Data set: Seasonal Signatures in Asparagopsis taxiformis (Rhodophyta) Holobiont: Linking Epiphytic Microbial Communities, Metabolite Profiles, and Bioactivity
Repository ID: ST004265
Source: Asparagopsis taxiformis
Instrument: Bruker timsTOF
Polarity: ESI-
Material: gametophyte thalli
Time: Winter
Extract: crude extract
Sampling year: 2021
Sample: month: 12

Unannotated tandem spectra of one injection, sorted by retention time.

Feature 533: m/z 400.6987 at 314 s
mz	Height
126.9039	100

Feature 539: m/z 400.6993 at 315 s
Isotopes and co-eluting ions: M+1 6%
mz	Height
123.0119	93
284.7980	100

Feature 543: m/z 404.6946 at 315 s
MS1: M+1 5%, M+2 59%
mz	Height
238.7509	100
244.8606	92

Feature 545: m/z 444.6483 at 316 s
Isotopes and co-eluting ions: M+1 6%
mz	Height
126.9052	100

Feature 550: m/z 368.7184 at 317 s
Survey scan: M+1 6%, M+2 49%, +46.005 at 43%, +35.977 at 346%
mz	Height
126.9061	100

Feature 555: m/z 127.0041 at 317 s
mz	Height
126.9052	100

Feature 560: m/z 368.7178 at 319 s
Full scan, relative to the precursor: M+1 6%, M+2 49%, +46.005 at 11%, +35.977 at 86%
mz	Height
126.9044	100

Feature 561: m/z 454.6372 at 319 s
mz	Height
126.9051	9
127.0038	15
202.8976	5
248.7564	52
250.7537	100
288.7888	5
290.7930	8
290.8097	8
370.7151	18
372.7164	7
452.6381	41
454.6428	5

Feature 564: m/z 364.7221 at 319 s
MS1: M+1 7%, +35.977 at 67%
mz	Height
126.9045	100
250.7536	82

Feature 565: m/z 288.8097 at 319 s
mz	Height
204.9089	100

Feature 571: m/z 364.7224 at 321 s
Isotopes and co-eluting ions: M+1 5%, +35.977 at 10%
mz	Height
126.9057	100
250.7536	76

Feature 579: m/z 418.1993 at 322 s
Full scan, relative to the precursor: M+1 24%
mz	Height
126.9047	74
163.0881	100
190.0955	51
212.9881	46
418.1960	97

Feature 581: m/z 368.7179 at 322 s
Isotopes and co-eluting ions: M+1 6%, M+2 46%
mz	Height
126.9058	100

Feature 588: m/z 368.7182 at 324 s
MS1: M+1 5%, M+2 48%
mz	Height
126.9034	100

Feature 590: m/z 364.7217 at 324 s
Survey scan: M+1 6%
mz	Height
261.0595	100

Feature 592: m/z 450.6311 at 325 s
mz	Height
126.9057	21
286.7949	50
286.8145	9
288.7944	21
288.8089	36
290.8071	30
332.7422	8
366.7160	31
367.7218	10
368.7183	60
369.7209	9
370.7148	50
372.7157	10
448.6433	100

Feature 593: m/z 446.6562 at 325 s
mz	Height
160.8410	37
284.7977	100
286.7972	65
286.8085	50
288.8066	57
368.7187	43

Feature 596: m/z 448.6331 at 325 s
mz	Height
126.9051	24
250.7536	11
284.7961	27
286.7943	33
286.8113	39
288.7939	50
288.8100	73
290.8076	40
330.7413	18
332.7444	19
366.7202	72
368.7177	100
370.7190	41
446.6468	90

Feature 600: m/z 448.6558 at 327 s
mz	Height
286.7935	100
288.7941	65

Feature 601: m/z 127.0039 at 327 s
mz	Height
126.9049	100

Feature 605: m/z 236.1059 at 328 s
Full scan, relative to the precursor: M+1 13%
mz	Height
192.1149	100

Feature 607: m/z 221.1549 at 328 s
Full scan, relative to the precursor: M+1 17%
mz	Height
220.1484	54
221.1558	100

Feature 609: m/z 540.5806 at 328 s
mz	Height
126.9058	100
378.8137	46

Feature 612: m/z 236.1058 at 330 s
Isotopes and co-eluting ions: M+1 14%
mz	Height
192.1167	100

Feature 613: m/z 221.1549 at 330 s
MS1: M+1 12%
mz	Height
126.9059	100
221.1538	55

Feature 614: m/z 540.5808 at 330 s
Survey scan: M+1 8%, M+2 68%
mz	Height
126.9054	100
193.0096	33

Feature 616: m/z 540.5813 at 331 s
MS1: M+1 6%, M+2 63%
mz	Height
126.9043	100

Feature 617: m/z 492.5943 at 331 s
mz	Height
126.9052	100

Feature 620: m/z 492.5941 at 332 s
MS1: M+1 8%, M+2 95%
mz	Height
126.9046	100
384.8651	30

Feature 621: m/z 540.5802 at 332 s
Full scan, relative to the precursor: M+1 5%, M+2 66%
mz	Height
126.9042	100

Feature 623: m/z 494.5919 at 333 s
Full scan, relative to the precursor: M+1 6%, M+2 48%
mz	Height
126.9046	100
140.5976	45

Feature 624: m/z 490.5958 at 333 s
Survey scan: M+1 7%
mz	Height
126.9040	100

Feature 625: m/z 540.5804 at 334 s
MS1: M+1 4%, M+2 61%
mz	Height
126.9058	100

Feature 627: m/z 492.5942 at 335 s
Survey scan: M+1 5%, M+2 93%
mz	Height
126.9057	100
272.7513	73
404.0735	80

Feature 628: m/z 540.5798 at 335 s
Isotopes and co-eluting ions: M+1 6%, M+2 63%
mz	Height
126.9044	100

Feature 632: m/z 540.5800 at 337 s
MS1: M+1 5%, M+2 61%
mz	Height
126.9059	100

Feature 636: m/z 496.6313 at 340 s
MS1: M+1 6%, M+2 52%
mz	Height
126.9063	100

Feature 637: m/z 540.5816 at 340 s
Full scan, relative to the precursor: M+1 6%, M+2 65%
mz	Height
126.9044	100

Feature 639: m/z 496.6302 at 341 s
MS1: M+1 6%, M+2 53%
mz	Height
126.9047	100

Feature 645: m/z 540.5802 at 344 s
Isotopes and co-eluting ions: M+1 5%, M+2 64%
mz	Height
126.9061	100

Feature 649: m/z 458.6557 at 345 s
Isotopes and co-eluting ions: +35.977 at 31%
mz	Height
188.9395	100

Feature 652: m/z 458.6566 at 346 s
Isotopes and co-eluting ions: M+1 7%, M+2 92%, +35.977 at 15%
mz	Height
126.9064	100
160.9621	78
220.9880	100

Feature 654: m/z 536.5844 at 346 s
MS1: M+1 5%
mz	Height
126.9061	100

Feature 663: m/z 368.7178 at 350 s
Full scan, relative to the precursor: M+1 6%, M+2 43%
mz	Height
126.9040	100

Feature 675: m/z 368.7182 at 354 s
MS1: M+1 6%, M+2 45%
mz	Height
252.9344	100

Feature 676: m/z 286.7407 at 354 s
mz	Height
126.9044	100
271.1036	29

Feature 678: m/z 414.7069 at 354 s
mz	Height
167.0736	100

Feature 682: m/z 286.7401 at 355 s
mz	Height
126.9053	100

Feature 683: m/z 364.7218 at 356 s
mz	Height
112.9883	100

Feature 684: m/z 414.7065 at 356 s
mz	Height
126.9042	100

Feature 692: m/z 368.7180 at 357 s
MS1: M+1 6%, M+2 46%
mz	Height
239.9547	100

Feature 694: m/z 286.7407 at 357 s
mz	Height
107.0245	81
126.9054	96
227.2028	100

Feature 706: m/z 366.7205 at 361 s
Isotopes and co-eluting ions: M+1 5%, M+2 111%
mz	Height
126.9042	100

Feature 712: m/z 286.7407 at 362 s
mz	Height
126.9066	100

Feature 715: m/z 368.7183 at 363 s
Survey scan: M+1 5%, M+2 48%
mz	Height
126.9062	100

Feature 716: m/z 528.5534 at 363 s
mz	Height
126.9053	43
159.8351	12
250.7528	10
252.7520	16
284.7982	21
286.7946	36
288.7913	35
320.7725	11
322.7722	28
366.7204	49
368.7188	100
370.7140	28
526.5551	21
528.5517	15

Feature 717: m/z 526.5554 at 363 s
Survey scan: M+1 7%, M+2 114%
mz	Height
126.9049	100
248.7598	20
250.7526	50
252.7515	29
284.7380	29
284.7924	51
286.7409	25
286.7926	54
366.7218	20

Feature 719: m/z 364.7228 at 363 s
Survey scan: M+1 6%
mz	Height
126.9073	100

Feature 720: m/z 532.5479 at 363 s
mz	Height
126.9054	100
286.7396	37
286.7938	29
288.7355	15
288.7927	60
290.7914	16
324.7688	64
325.7730	10
368.7205	66
370.7130	65
372.7161	23
488.9960	10
530.5487	27
532.5493	11

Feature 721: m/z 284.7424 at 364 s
mz	Height
126.9051	100
